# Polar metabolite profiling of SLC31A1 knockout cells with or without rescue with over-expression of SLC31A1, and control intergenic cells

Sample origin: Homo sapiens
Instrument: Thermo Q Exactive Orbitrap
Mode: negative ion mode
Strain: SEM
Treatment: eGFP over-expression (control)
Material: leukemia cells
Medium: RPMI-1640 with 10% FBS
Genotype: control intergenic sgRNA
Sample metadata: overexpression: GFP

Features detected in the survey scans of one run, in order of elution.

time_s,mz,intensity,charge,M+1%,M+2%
1065,207.969,6.3e5,-,-,-
1065,124.972,5.7e5,-,-,-
1065,247.962,4.8e5,-,-,-
1065,478.922,4.2e5,-,-,-
1065,182.923,3.7e5,-,-,-
1065,482.857,3.4e5,-,-,-
1065,231.943,3.0e5,-,-,-
1066,296.908,1.2e6,-,-,-
1066,626.810,6.4e5,-,-,-
1066,246.942,2.6e6,-,-,-
1066,507.836,2.0e6,-,-,-
1066,348.888,1.7e6,-,-,-
1066,134.973,1.4e6,-,-,-
1066,227.966,1.1e6,-,-,-
1066,124.001,1.1e6,-,-,-
1066,739.760,1.1e6,-,-,-
1066,246.898,9.6e5,-,-,-
1066,162.951,7.2e5,-,-,-
1066,898.205,6.7e5,-,-,-
1066,325.956,6.2e5,-,-,-
1066,654.790,5.9e5,-,-,-
1066,220.918,4.9e5,-,-,-
1066,369.386,4.0e5,-,-,-
1066,219.968,3.2e5,-,-,-
1066,354.859,3.1e5,-,-,-
1066,103.412,2.6e5,-,-,-
1066,482.872,2.6e5,-,-,-
1068,272.921,2.2e6,-,-,-
1068,547.828,1.9e6,-,-,-
1068,484.851,1.8e6,-,-,-
1068,613.298,1.7e6,-,-,-
1068,579.811,1.6e6,1,23,-
1068,792.241,1.4e6,-,-,-
1068,162.967,1.3e6,-,-,-
1068,860.046,1.2e6,-,-,-
1068,895.367,9.2e5,-,-,-
1068,354.892,9.2e5,-,-,-
1068,633.795,8.9e5,-,-,-
1068,468.855,8.1e5,-,-,-
1068,228.941,7.1e5,-,-,-
1068,191.950,6.5e5,-,-,-
1068,931.189,5.7e5,-,-,-
1068,803.067,5.5e5,-,-,-
1068,334.913,5.4e5,-,-,-
1068,759.757,5.1e5,-,-,-
1068,400.832,4.7e5,-,-,-
1068,760.755,4.2e5,-,-,-
1068,384.876,4.2e5,-,-,-
1068,303.974,4.1e5,-,-,-
1068,402.372,3.9e5,-,-,-
1068,161.976,3.8e5,-,-,-
1068,498.819,3.6e5,-,-,-
1068,294.881,2.8e5,-,-,-
1068,378.886,2.8e5,-,-,-
1069,297.914,4.6e5,-,-,-
1069,400.890,2.6e5,-,-,-
1069,825.729,2.9e6,1,44,-
1069,950.686,1.9e6,-,-,-
1069,526.829,1.8e6,1,9,-
1069,686.777,1.3e6,-,-,-
1069,362.891,1.2e6,-,-,-
1069,162.966,9.6e5,-,-,-
1069,286.890,8.7e5,-,-,-
1069,767.413,8.3e5,-,-,-
1069,878.209,7.3e5,2,69,-
1069,313.918,7.0e5,-,-,-
1069,310.935,6.8e5,-,-,-
1069,271.937,5.7e5,-,-,-
1069,811.735,5.6e5,-,-,-
1069,101.989,5.0e5,-,-,-
1069,363.886,4.0e5,-,-,-
1069,405.941,3.9e5,-,-,-
1069,205.966,3.9e5,-,-,-
1069,186.972,3.9e5,-,-,-
1069,183.984,3.8e5,-,-,-
1069,162.905,3.6e5,-,-,-
1069,408.855,3.0e5,-,-,-
1069,83.726,2.6e5,-,-,-
1071,666.281,2.0e6,2,60,-
1071,416.899,4.7e5,-,-,-
1071,897.704,3.0e6,1,22,-
1071,970.682,2.9e6,-,-,-
1071,692.782,2.8e6,1,9,-
1071,336.900,2.8e6,-,-,-
1071,739.259,1.6e6,-,-,-
1071,294.921,1.6e6,-,-,-
1071,633.295,1.5e6,-,-,-
1071,277.924,1.3e6,-,-,-
1071,335.398,1.1e6,-,-,-
1071,754.082,7.6e5,-,-,-
1071,91.639,7.4e5,-,-,-
1071,400.896,7.4e5,-,-,-
1071,280.948,7.2e5,-,-,-
1071,917.699,7.1e5,-,-,-
1071,360.893,6.2e5,-,-,-
1071,82.975,5.7e5,-,-,-
1071,966.008,5.3e5,-,-,-
1071,242.945,5.2e5,-,-,-
1071,944.017,4.9e5,-,-,-
1071,720.766,4.6e5,-,-,-
1071,449.861,4.6e5,-,-,-
1071,208.954,4.4e5,-,-,-
1071,434.856,4.3e5,-,-,-
1071,378.903,4.0e5,-,-,-
1071,100.002,4.0e5,-,-,-
1071,268.939,3.7e5,-,-,-
1071,311.930,3.6e5,-,-,-
1071,82.086,3.5e5,-,-,-
1071,399.884,3.2e5,-,-,-
1071,227.948,2.9e5,-,-,-
1071,306.922,2.9e5,-,-,-
1071,76.199,2.9e5,-,-,-
1071,73.978,2.8e5,-,-,-
1071,540.820,2.8e5,-,-,-
1071,228.839,2.7e5,-,-,-
1071,70.312,2.7e5,-,-,-
1072,401.369,3.2e6,-,-,-
1072,686.277,1.6e6,1,20,-
1072,296.919,1.2e6,-,-,-
1072,230.947,4.5e5,-,-,-
1073,348.387,3.4e6,-,-,-
1073,453.850,3.4e6,1,8,-
1073,908.706,3.2e6,1,8,-
1073,719.263,2.0e6,-,-,-
1073,228.922,1.6e6,-,-,-
1073,387.878,1.5e6,-,-,-
1073,789.404,1.3e6,-,-,-
1073,256.927,1.3e6,-,-,-
1073,560.316,1.3e6,-,-,-
1073,825.227,1.2e6,-,-,-
1073,343.896,1.1e6,-,-,-
1073,705.772,1.1e6,-,-,-
1073,838.056,1.1e6,-,-,-
1073,180.926,9.4e5,-,-,-
1073,270.942,9.3e5,-,-,-
1073,352.862,8.8e5,-,-,-
1073,845.223,8.3e5,2,108,-
1073,586.818,8.2e5,-,-,-
1073,520.846,6.5e5,-,-,-
1073,295.405,6.4e5,-,-,-
1073,222.927,6.0e5,-,-,-
1073,547.326,5.8e5,-,-,-
1073,91.638,5.1e5,-,-,-
1073,365.949,4.6e5,-,-,-
1073,351.890,3.6e5,-,-,-
1073,76.200,3.6e5,-,-,-
1073,574.820,3.4e5,-,-,-
1073,261.453,3.3e5,-,-,-
1073,309.951,3.0e5,-,-,-
1073,248.895,2.9e5,-,-,-
1073,87.973,2.7e5,-,-,-
1073,87.974,2.6e5,-,-,-
1073,244.963,2.6e5,-,-,-
1074,383.889,3.0e5,-,-,-
1074,388.380,2.6e5,-,-,-
1074,164.964,1.8e6,-,-,-
1074,156.955,1.3e6,-,-,-
1074,228.943,1.2e6,-,-,-
1074,732.092,1.1e6,-,-,-
1074,983.671,1.1e6,-,-,-
1074,873.377,1.1e6,-,-,-
1074,683.440,8.9e5,-,-,-
1074,204.970,7.2e5,-,-,-
1074,389.877,6.0e5,-,-,-
1074,211.953,5.6e5,-,-,-
1074,481.857,5.4e5,-,-,-
1074,79.865,5.1e5,-,-,-
1074,294.890,4.3e5,-,-,-
1074,866.719,3.4e5,-,-,-
1074,474.848,3.0e5,-,-,-
1074,73.977,2.7e5,-,-,-
1074,580.314,2.6e5,-,-,-
1074,100.219,2.5e5,-,-,-
1075,334.917,8.8e5,-,-,-
1075,527.330,2.8e5,-,-,-
1076,438.929,1.9e6,-,-,-
1076,719.765,1.8e6,-,-,-
1076,772.245,1.7e6,-,-,-
1076,190.955,1.6e6,-,-,-
1076,260.952,1.6e6,-,-,-
1076,802.737,1.6e6,-,-,-
1076,402.884,9.9e5,-,-,-
1076,548.830,9.4e5,-,-,-
1076,237.932,8.9e5,-,-,-
1076,254.928,8.7e5,-,-,-
1076,508.835,8.3e5,-,-,-
1076,454.352,5.5e5,-,-,-
1076,268.909,5.1e5,-,-,-
1076,489.853,4.9e5,-,-,-
1076,173.957,4.4e5,-,-,-
1076,440.892,4.2e5,-,-,-
1076,79.864,3.8e5,-,-,-
1076,524.860,3.5e5,-,-,-
1076,70.313,3.3e5,-,-,-
1076,187.960,3.2e5,-,-,-
1076,81.015,3.1e5,-,-,-
1076,253.932,2.7e5,-,-,-
1076,334.733,2.7e5,-,-,-
1076,359.892,2.6e5,-,-,-
1077,314.919,3.9e5,-,-,-
1077,696.771,2.9e5,-,-,-
1077,400.890,2.8e5,-,-,-
1077,314.900,2.9e6,-,-,-
1077,171.960,9.2e5,-,-,-
1077,163.016,3.0e5,-,-,-
1077,331.894,2.6e5,-,-,-
1079,230.936,2.5e6,-,-,-
1079,162.953,1.2e6,-,-,-
1079,376.907,6.7e5,-,-,-
1079,228.947,6.2e5,-,-,-
1079,102.990,4.0e5,-,-,-
1079,100.987,4.0e5,-,-,-
1079,328.967,3.3e5,-,-,-
1079,293.925,3.3e5,-,-,-
1079,412.949,3.2e5,-,-,-
1079,186.972,3.1e5,-,-,-
1079,228.913,3.0e5,-,-,-
1080,262.919,5.4e5,-,-,-
1080,82.975,4.6e5,-,-,-
1080,148.964,3.2e5,-,-,-
1080,852.708,3.1e5,-,-,-
1080,484.867,2.8e5,-,-,-
1080,163.994,2.8e5,-,-,-
1080,334.923,2.8e5,-,-,-
1082,162.954,1.1e6,-,-,-
1082,334.880,9.0e5,-,-,-
1082,162.967,8.8e5,-,-,-
1082,185.976,4.1e5,-,-,-
1082,185.971,3.7e5,-,-,-
1082,885.693,2.8e5,-,-,-
1084,673.766,1.2e6,1,18,-
1084,640.780,1.1e6,1,20,14
1084,693.762,1.0e6,1,23,-
1084,726.748,6.8e5,-,-,-
1084,779.730,6.2e5,-,-,-
1084,799.726,3.9e5,-,-,-
1084,240.950,2.6e5,-,-,-
1085,355.873,3.3e6,1,14,-
1085,375.869,2.8e6,-,-,-
1085,946.663,1.1e6,-,-,-
1085,746.745,6.9e5,-,-,-
1085,567.801,5.0e5,1,22,-
1085,774.728,4.6e5,-,-,-
1085,880.692,3.9e5,-,-,-
1085,832.713,3.9e5,-,-,-
1085,376.371,2.7e5,-,-,-
1085,554.812,2.7e5,-,-,-
1086,620.784,1.0e6,1,10,-
1087,628.771,3.6e6,1,8,8
1087,562.799,3.6e6,1,7,11
1087,840.699,1.9e6,-,-,-
1087,734.735,1.3e6,1,11,-
1087,668.764,8.7e5,1,9,16
1087,124.001,6.6e5,-,-,-
1087,648.767,5.7e5,1,32,-
1087,461.837,5.3e5,-,-,-
1087,681.753,4.8e5,-,-,-
1087,500.825,4.8e5,-,-,-
1087,409.357,4.4e5,-,-,-
1087,708.756,4.1e5,-,-,-
1087,356.374,3.3e5,-,-,-
1088,376.868,3.4e5,-,-,-
1088,656.754,2.7e5,1,25,34
1088,95.986,3.1e6,-,-,-
1088,363.860,1.4e6,1,20,-
1088,342.883,1.1e6,-,-,-
1088,328.888,8.7e5,-,-,-
1088,856.673,8.4e5,-,-,-
1088,383.856,7.2e5,1,20,-
1088,750.708,6.6e5,-,-,-
1088,684.737,5.7e5,-,-,-
1088,246.910,4.4e5,-,-,-
1088,962.637,3.7e5,-,-,-
1088,469.824,3.5e5,-,-,-
1088,636.758,3.2e5,1,36,-
1088,454.903,2.9e5,1,13,-
1088,689.740,2.9e5,1,36,-
1088,359.870,2.8e5,-,-,-
1088,417.343,2.7e5,-,-,-
1090,496.827,5.8e5,-,-,-
1090,578.773,2.0e6,1,7,15
1090,644.745,1.8e6,1,9,13
1090,424.829,1.0e6,1,37,-
1090,872.647,7.7e5,-,-,-
1090,516.798,3.9e5,-,-,-
1090,477.811,2.9e5,-,-,-
1090,388.931,2.7e5,-,-,-
1091,538.780,3.0e6,1,7,15
1091,371.847,6.9e5,1,25,-
1092,594.747,1.3e6,1,7,19
1092,222.923,1.1e6,-,-,-
1092,660.719,9.7e5,1,12,26
1092,766.683,5.6e5,-,-,-
1092,344.862,4.9e5,-,-,-
1092,700.711,4.3e5,-,-,-
1092,888.621,3.7e5,-,-,-
1092,485.798,3.2e5,1,38,-
1092,272.901,2.8e5,-,-,-
1092,206.929,2.7e5,-,-,-
1092,652.732,2.6e5,-,-,-
1093,554.754,2.0e6,1,7,26
1093,288.895,5.0e5,-,-,-
1093,440.803,3.4e5,1,34,-
1093,488.783,3.0e6,1,6,20
1093,101.981,4.2e5,-,-,-
1093,782.658,3.1e5,-,-,-
1093,716.685,2.8e5,-,-,-
1094,532.773,3.1e5,-,-,-
1095,570.728,1.5e6,1,7,27
1095,304.869,6.9e5,-,-,-
1095,676.693,6.7e5,1,20,28
1095,610.721,6.1e5,1,10,40
1095,184.929,5.7e5,-,-,-
1095,692.667,4.8e5,1,12,30
1095,226.018,4.7e5,1,11,-
1095,548.746,4.5e5,-,-,-
1095,798.631,3.4e5,-,-,-
1096,200.942,3.3e6,-,-,-
1096,72.970,2.8e6,-,-,-
1096,504.757,2.0e6,1,6,30
1096,586.702,9.3e5,1,6,36
1096,161.957,7.8e5,-,-,-
1096,300.872,7.5e5,-,-,-
1096,626.695,5.0e5,-,-,-
1096,238.897,4.5e5,-,-,-
1096,360.836,3.4e5,-,-,-
1096,124.001,3.3e5,-,-,-
1096,814.603,2.6e5,-,-,-
1096,442.782,2.6e5,-,-,-
1098,464.764,3.3e6,1,5,28
1098,194.908,3.5e6,-,-,-
1098,156.952,2.3e6,-,-,-
1098,196.906,5.3e5,-,-,-
1098,564.720,3.9e5,-,-,-
1099,398.792,3.5e6,1,3,27
1099,480.738,1.5e6,1,8,38
1100,154.915,2.6e6,-,-,-
1100,520.730,1.1e6,1,5,44
1100,141.973,8.7e5,-,-,-
1100,97.984,7.5e5,-,-,-
1100,119.002,7.3e5,-,-,-
1100,432.921,5.2e5,-,-,-
1100,602.676,4.8e5,1,11,47
1100,156.913,4.4e5,-,-,-
1100,536.705,4.3e5,1,10,43
1100,177.931,4.2e5,-,-,-
1101,414.766,1.4e6,1,5,38
1101,320.843,1.2e6,1,4,-
1101,172.926,2.9e5,-,-,-
1103,292.828,2.6e6,1,3,25
1103,374.773,1.1e6,1,4,36
1103,216.916,9.6e5,-,-,-
1103,200.903,7.4e5,-,-,-
1103,496.712,6.5e5,1,4,49
1103,210.882,3.2e5,-,-,-
1103,458.756,2.8e5,-,-,-
1103,618.650,2.7e5,1,6,54
1104,336.818,9.6e5,1,5,27
1105,162.947,4.8e5,-,-,-
1105,430.740,3.7e5,-,-,-
1105,254.871,2.6e5,-,-,-
1108,117.955,7.4e5,-,-,-
1114,105.019,4.8e5,-,-,-
1116,128.035,2.1e6,-,-,-
1118,162.940,3.1e5,-,-,-
1119,122.967,1.8e6,-,-,-
1119,228.932,6.2e5,-,-,-
1119,432.816,3.4e5,-,-,-
1126,105.019,4.6e5,-,-,-
1129,172.958,1.5e6,-,-,-
1131,128.035,2.1e6,-,-,-
1132,105.019,5.6e5,-,-,-
1137,228.932,1.3e6,-,-,-
1137,310.878,6.0e5,-,-,-
1137,416.842,5.1e5,1,5,6
1137,350.870,5.1e5,-,-,-
1141,161.045,8.2e5,-,-,-
1141,281.248,4.3e5,1,15,-
1144,94.993,6.2e5,-,-,-
1144,105.019,5.5e5,-,-,-
1149,172.958,1.9e6,-,-,-
1151,105.019,5.3e5,-,-,-
1153,334.896,4.6e5,-,-,-
1153,400.868,4.1e5,-,-,-
1153,294.904,2.9e5,-,-,-
1153,268.924,2.6e5,-,-,-
1159,172.958,2.1e6,-,-,-
1165,94.993,7.3e5,-,-,-
1174,105.019,5.8e5,1,6,-
1175,95.980,1.0e6,-,-,-
1185,94.993,7.8e5,-,-,-
1195,94.993,8.0e5,-,-,-
